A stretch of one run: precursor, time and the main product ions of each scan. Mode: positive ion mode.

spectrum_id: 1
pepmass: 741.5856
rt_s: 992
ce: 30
peaks:
  101.070: 93
  234.279: 100
  291.277: 84
  314.927: 91
  375.297: 88
  420.103: 89
  489.877: 86
  650.067: 92

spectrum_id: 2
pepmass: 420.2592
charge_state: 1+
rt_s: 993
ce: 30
peaks:
  138.945: 88
  209.753: 90
  221.906: 90
  237.047: 84
  294.734: 98
  305.861: 89
  311.691: 100
  366.151: 87

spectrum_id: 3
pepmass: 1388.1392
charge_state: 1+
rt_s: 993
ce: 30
peaks:
  146.090: 24
  150.039: 27
  184.073: 31
  237.199: 25
  492.098: 26
  705.567: 100
  706.568: 42
  1159.452: 27
  1338.070: 30

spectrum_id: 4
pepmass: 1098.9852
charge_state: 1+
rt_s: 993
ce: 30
peaks:
  140.035: 17
  173.081: 100
  219.747: 17
  598.081: 16
  786.892: 15
  1021.894: 16

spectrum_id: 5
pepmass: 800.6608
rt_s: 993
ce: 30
peaks:
  118.123: 8
  184.073: 100
  185.077: 3
  215.140: 3
  238.252: 16
  250.253: 87
  250.284: 7
  268.263: 8
  370.367: 5
  590.585: 5
  602.587: 21
  604.603: 7
  620.599: 8
  659.591: 6

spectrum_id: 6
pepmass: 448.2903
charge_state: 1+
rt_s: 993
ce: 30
peaks:
  59.060: 52
  82.097: 48
  88.112: 100
  99.044: 58
  127.979: 49
  173.145: 44
  385.328: 44

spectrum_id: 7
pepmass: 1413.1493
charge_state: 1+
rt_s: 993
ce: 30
peaks:
  168.121: 4
  263.902: 5
  339.289: 100
  340.293: 35
  392.292: 19
  393.296: 6
  1025.794: 5

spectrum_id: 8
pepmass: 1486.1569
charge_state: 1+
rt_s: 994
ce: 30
peaks:
  160.158: 4
  184.074: 4
  307.300: 4
  339.289: 100
  392.296: 9
  418.309: 13
  589.561: 4
  700.010: 3
  855.376: 4
  1010.395: 4

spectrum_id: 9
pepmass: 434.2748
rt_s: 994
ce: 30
peaks:
  82.242: 92
  88.112: 100
  98.803: 88
  167.544: 87
  226.027: 93

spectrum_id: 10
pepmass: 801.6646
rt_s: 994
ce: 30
peaks:
  86.097: 3
  125.000: 2
  184.073: 100
  185.076: 4
  238.254: 3
  239.255: 4
  250.253: 32
  250.284: 2
  251.256: 14
  268.264: 3
  602.591: 3
  603.591: 7
  605.613: 3
  621.593: 3

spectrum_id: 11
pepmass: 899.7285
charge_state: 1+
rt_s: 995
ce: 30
peaks:
  100.081: 42
  116.034: 100
  176.056: 92
  184.075: 62
  213.887: 48
  311.679: 50

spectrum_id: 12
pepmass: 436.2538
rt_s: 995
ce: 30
peaks:
  70.978: 13
  71.086: 19
  110.034: 14
  149.023: 100
  167.034: 20
  183.860: 14
  295.072: 13
  311.835: 14

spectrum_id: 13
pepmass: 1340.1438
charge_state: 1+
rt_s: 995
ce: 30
peaks:
  339.290: 100
  356.691: 6
  392.293: 20
  414.384: 6
  443.939: 6
  589.545: 7

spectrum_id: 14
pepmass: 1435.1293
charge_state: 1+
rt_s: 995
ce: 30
peaks:
  184.074: 61
  200.078: 36
  313.274: 93
  339.288: 100
  392.294: 54
  755.507: 44

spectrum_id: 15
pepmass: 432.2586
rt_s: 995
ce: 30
peaks:
  88.112: 67
  119.085: 52
  159.065: 100
  399.795: 39

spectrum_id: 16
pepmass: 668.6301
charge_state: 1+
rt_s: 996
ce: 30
peaks:
  72.703: 85
  75.021: 83
  172.419: 96
  382.465: 100
  383.981: 89
  408.526: 90

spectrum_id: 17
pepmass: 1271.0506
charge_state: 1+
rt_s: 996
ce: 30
peaks:
  241.944: 93
  612.088: 92
  1058.746: 96
  1176.120: 100

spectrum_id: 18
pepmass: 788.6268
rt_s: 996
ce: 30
peaks:
  95.086: 3
  125.000: 3
  130.839: 2
  184.073: 100
  185.077: 7
  187.022: 3
  339.289: 11
  382.348: 2
  392.301: 3
  619.565: 7
  725.968: 2

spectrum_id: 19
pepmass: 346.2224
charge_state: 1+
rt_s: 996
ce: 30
peaks:
  59.190: 100
  64.426: 72
  82.822: 90
  125.743: 89

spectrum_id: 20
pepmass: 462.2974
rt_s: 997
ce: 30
peaks:
  59.423: 84
  88.112: 100
  96.262: 71
  100.327: 85
  114.924: 76
  120.159: 93

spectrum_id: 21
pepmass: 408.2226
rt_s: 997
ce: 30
peaks:
  51.027: 64
  54.383: 73
  55.613: 72
  78.289: 60
  79.801: 60
  114.428: 74
  122.173: 66
  123.489: 71
  195.125: 100
  349.127: 67

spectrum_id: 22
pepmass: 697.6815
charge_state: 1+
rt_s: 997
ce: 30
peaks:
  77.251: 22
  88.112: 100
  108.780: 23
  161.322: 25
  507.447: 26

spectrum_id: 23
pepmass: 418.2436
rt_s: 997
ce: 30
peaks:
  88.112: 100
  96.381: 68
  99.044: 74
  106.357: 61
  113.193: 64
  160.599: 59
  254.170: 80

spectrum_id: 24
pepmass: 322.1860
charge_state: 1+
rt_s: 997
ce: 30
peaks:
  62.756: 81
  87.551: 81
  125.714: 100
  143.785: 72
  149.552: 89

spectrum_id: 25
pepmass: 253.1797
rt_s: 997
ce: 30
peaks:
  67.013: 92
  114.435: 90
  115.512: 100
  137.097: 90

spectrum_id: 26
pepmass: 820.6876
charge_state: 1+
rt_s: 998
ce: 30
peaks:
  86.096: 5
  125.000: 3
  184.073: 100
  185.076: 27
  186.078: 15

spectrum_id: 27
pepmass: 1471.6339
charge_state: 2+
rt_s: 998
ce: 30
peaks:
  307.302: 25
  339.290: 100
  392.292: 50
  589.554: 25
  709.521: 29
  735.782: 21
  752.557: 69
  1412.107: 21
  2564.755: 27

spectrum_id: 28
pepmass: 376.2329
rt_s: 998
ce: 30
peaks:
  99.044: 97
  106.378: 100

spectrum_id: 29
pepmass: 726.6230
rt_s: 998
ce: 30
peaks:
  117.953: 82
  191.077: 98
  322.900: 95
  637.218: 100

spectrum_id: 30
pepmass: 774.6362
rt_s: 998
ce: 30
peaks:
  86.097: 2
  184.073: 100

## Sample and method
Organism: Caenorhabditis elegans
MS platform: Thermo Orbitrap ID-X Tribrid
Material: whole worms (day 1 adults)
Time: day 1 adult
Method: positive mode lipidomics, C18
Medium: NGM plates with OP50, 51 mM NaCl
Genotype: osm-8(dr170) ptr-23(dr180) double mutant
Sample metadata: sample source: C.Elegans tissue
Title: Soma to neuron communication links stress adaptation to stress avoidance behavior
